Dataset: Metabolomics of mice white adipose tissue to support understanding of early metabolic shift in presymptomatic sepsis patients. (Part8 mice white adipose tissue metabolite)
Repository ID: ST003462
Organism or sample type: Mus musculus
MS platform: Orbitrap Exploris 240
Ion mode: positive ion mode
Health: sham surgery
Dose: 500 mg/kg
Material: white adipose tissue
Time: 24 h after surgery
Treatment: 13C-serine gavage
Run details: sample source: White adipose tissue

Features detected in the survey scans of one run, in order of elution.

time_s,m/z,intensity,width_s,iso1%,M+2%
552,463.136,1.5e5,3,-,-
552,572.437,1.4e5,7,-,-
552,226.141,1.2e5,8,-,-
552,311.116,1.1e5,3,-,-
552,277.180,8.4e4,7,-,-
553,308.279,5.5e5,9,19,-
553,387.274,2.6e5,5,-,-
553,213.185,2.1e5,5,-,-
553,528.410,2.0e5,8,-,-
553,428.270,1.1e5,6,-,-
553,313.236,1.0e5,6,-,-
553,217.068,1.0e5,7,-,-
553,244.227,8.3e4,6,-,-
553,579.361,7.8e4,5,-,-
553,335.279,5.7e5,6,22,-
553,352.306,5.5e5,7,22,-
553,396.332,3.5e5,9,-,-
553,484.384,2.4e5,9,-,-
553,236.072,1.0e5,7,-,-
553,158.154,9.3e4,7,-,-
553,200.173,8.2e4,8,-,-
553,518.813,7.4e4,3,-,-
554,437.374,2.1e5,3,-,-
554,237.221,1.3e5,12,-,-
554,654.259,9.0e4,6,-,-
555,279.231,1.6e5,12,-,-
555,438.378,1.2e5,8,-,-
555,300.290,2.0e5,5,-,-
555,408.295,1.8e5,5,-,-
555,321.148,1.5e5,3,-,-
555,521.327,1.3e5,7,-,-
555,99.044,1.1e5,20,-,-
556,95.085,5.2e5,5,-,-
556,109.101,4.9e5,5,-,-
556,201.185,3.9e5,3,-,-
556,306.264,3.4e5,5,-,-
556,415.209,3.4e5,6,-,-
556,372.347,3.0e5,3,-,-
556,375.146,2.7e5,3,-,-
556,637.468,2.5e5,20,73,-
556,81.070,2.4e5,6,-,-
556,315.234,2.3e5,3,-,-
556,332.261,2.3e5,3,-,-
556,317.248,2.1e5,3,-,-
556,337.216,1.9e5,4,-,-
556,394.329,1.6e5,3,-,-
556,226.217,1.6e5,4,-,-
556,667.479,1.3e5,9,-,-
556,165.164,1.2e5,3,-,-
556,97.101,1.2e5,18,-,-
556,151.112,1.0e5,33,-,-
556,185.154,1.0e5,10,-,-
556,788.036,9.7e4,7,-,-
556,491.309,9.6e4,7,-,-
556,579.404,5.7e5,3,-,-
556,301.218,5.6e5,3,-,-
556,574.448,5.5e5,3,-,-
556,318.244,5.4e5,4,-,-
556,323.200,3.5e5,5,-,-
556,215.201,2.5e5,3,-,-
556,377.254,1.8e5,4,-,-
556,181.086,1.6e5,3,-,-
556,557.348,1.3e5,14,-,-
556,595.376,1.3e5,3,-,-
556,476.307,1.3e5,42,-,-
556,565.354,1.0e5,12,-,-
556,364.834,1.0e5,29,-,-
557,503.205,4.4e5,4,-,-
557,385.292,3.5e5,4,-,-
557,237.148,2.3e5,3,-,-
557,655.512,1.8e5,5,-,-
557,394.353,1.7e5,3,-,-
557,443.268,1.5e5,3,-,-
557,239.237,1.2e5,7,-,-
557,535.335,9.7e4,14,-,-
557,548.452,8.8e4,6,-,-
558,233.190,3.3e5,4,-,-
558,257.247,1.3e5,22,-,-
558,115.039,1.4e5,9,-,-
559,235.169,1.2e5,36,-,-
559,654.258,8.8e4,9,-,-
560,645.466,1.7e5,10,79,-
560,686.440,9.2e4,6,-,-
560,499.314,8.2e4,3,-,-
560,654.332,8.0e4,6,-,-
560,158.096,8.0e4,7,-,-
560,214.217,1.9e5,9,-,-
560,129.053,9.8e4,33,-,-
560,190.077,8.8e4,6,-,-
561,387.274,5.7e5,9,24,-
561,376.298,1.1e5,6,-,-
561,86.060,1.0e5,31,-,-
561,198.185,7.8e4,5,-,-
561,213.160,6.5e4,3,-,-
562,531.257,4.1e5,4,-,-
562,225.132,1.2e5,10,-,-
562,407.337,2.1e5,3,-,-
562,295.226,9.0e4,5,-,-
562,253.143,7.1e4,5,-,-
563,438.379,1.3e5,7,-,-
563,421.309,1.1e5,10,-,-
563,290.926,8.4e4,5,-,-
564,355.285,2.0e5,9,-,-
564,440.358,9.4e4,5,-,-
564,253.216,2.1e5,5,-,-
564,623.954,1.2e5,9,-,-
564,763.470,1.1e5,11,83,-
564,179.107,1.1e5,26,-,-
564,285.279,8.1e4,3,-,-
565,408.296,1.0e5,5,-,-
565,183.138,8.9e4,8,-,-
565,72.044,8.8e4,72,-,-
565,188.128,7.6e4,9,-,-
566,473.345,2.1e5,3,-,-
566,129.055,9.7e4,8,-,-
566,255.157,8.4e4,7,-,-
566,271.190,4.2e5,5,-,-
566,719.445,3.1e5,7,73,-
566,288.217,2.1e5,3,-,-
566,293.173,2.0e5,4,-,-
566,416.354,2.0e5,11,-,-
566,741.459,1.9e5,5,85,-
566,413.251,1.4e5,4,-,-
567,344.226,3.8e5,7,-,-
567,615.455,2.7e5,20,76,-
567,115.039,1.5e5,8,-,-
568,697.432,4.9e5,5,66,-
568,402.338,4.1e5,9,-,-
568,267.268,3.8e5,12,-,-
568,364.227,2.4e5,5,-,-
568,623.453,1.8e5,14,-,-
568,393.309,1.7e5,3,-,-
568,399.269,1.4e5,9,-,-
568,385.312,1.3e5,8,-,-
568,294.920,1.1e5,13,-,-
568,391.361,1.5e5,11,-,-
568,401.342,1.3e5,8,-,-
568,557.348,9.9e4,5,-,-
568,244.191,9.3e4,9,-,-
568,135.117,7.3e4,7,-,-
569,214.217,1.4e5,3,-,-
569,128.107,1.1e5,21,-,-
569,665.460,8.5e4,5,-,-
570,349.181,1.5e5,5,-,-
570,513.322,1.2e5,66,-,-
570,144.065,9.2e4,17,-,-
570,601.440,1.9e5,12,-,-
571,660.489,1.9e5,4,-,-
571,654.332,1.0e5,11,-,-
572,99.044,1.1e5,12,-,-
572,704.515,1.0e5,3,-,-
572,199.133,8.6e4,8,-,-
572,163.075,7.2e4,5,-,-
572,265.216,1.0e5,6,-,-
573,264.253,2.9e5,3,-,-
573,269.209,2.7e5,5,-,-
573,572.437,2.4e5,4,-,-
573,616.462,2.2e5,6,-,-
573,395.277,1.8e5,5,-,-
573,601.941,1.2e5,9,-,-
573,189.112,8.4e4,4,-,-
573,291.195,8.2e4,5,-,-
574,528.411,3.9e5,4,-,-
574,361.222,2.3e5,5,-,-
574,280.225,2.0e5,5,-,-
574,273.097,1.4e5,3,-,-
574,163.112,8.9e4,4,-,-
574,296.899,8.3e4,9,-,-
574,213.160,7.5e4,7,-,-
574,151.112,6.7e4,3,-,-
574,484.384,4.3e5,4,27,-
574,850.521,2.4e5,8,-,-
574,408.253,1.9e5,9,-,-
574,557.348,9.4e4,6,-,-
574,535.335,8.7e4,8,-,-
575,308.280,5.8e5,4,-,-
575,440.358,5.7e5,4,28,-
575,494.324,1.9e5,3,-,-
575,313.235,1.0e5,3,-,-
575,285.298,8.1e4,7,-,-
575,287.149,7.7e4,5,-,-
575,258.214,1.2e5,87,-,-
575,482.405,7.9e4,11,-,-
576,579.426,1.7e5,14,-,-
576,293.209,1.0e5,3,-,-
576,548.452,8.4e4,9,-,-
577,330.337,5.3e5,4,21,-
577,468.788,1.2e5,5,-,-
577,280.263,1.2e5,7,-,-
577,235.206,1.1e5,3,-,-
577,237.185,8.8e4,5,-,-
577,724.451,4.2e5,4,43,-
577,644.494,2.1e5,4,-,-
577,320.243,2.0e5,7,-,-
577,341.172,1.9e5,4,-,-
577,298.274,1.6e5,6,-,-
577,446.774,1.1e5,6,-,-
577,239.200,8.0e4,5,-,-
578,433.274,3.7e5,9,59,-
578,694.496,8.3e4,9,-,-
